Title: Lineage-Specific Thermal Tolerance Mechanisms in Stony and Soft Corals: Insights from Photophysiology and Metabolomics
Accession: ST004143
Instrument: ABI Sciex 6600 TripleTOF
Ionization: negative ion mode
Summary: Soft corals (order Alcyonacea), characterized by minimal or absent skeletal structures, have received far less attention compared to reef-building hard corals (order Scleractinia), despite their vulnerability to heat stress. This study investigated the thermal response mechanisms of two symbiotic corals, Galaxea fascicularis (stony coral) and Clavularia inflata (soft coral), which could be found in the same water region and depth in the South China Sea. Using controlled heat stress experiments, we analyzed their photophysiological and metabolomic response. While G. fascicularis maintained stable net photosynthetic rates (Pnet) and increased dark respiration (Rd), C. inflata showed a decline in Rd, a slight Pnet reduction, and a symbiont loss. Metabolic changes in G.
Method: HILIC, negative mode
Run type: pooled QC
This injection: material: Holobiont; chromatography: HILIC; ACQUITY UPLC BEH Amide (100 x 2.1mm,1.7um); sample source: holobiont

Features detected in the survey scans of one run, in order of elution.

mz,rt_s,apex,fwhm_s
890.587,136,4.7e3,6
748.152,136,4.6e3,5
956.603,136,3.4e3,5
1134.661,136,3.3e3,3
953.597,136,2.4e3,5
896.638,137,4.0e4,5
894.619,137,2.0e4,6
921.557,137,1.1e4,19
735.518,137,8.3e3,5
159.030,137,7.2e3,14
836.578,137,7.0e3,4
899.621,137,6.3e3,8
837.598,137,6.0e3,4
210.041,137,5.2e3,17
977.586,137,5.0e3,4
508.303,137,5.0e3,4
199.060,137,4.3e3,13
886.632,137,4.0e3,5
281.070,137,3.7e3,6
975.572,137,2.9e3,5
231.086,137,2.8e3,10
849.581,137,2.6e3,8
746.142,137,2.6e3,3
922.646,137,2.3e3,9
911.575,137,2.8e4,5
804.557,137,2.0e4,5
734.512,137,1.5e4,3
720.210,137,1.2e4,3
766.565,137,1.2e4,5
949.556,137,9.7e3,5
707.501,137,9.1e3,7
681.485,137,7.8e3,8
696.506,137,7.0e3,3
791.547,137,6.9e3,5
1106.628,137,6.0e3,3
709.514,137,5.8e3,8
927.579,137,3.6e3,7
744.493,137,3.4e3,4
525.276,137,3.3e3,5
835.588,137,3.1e3,9
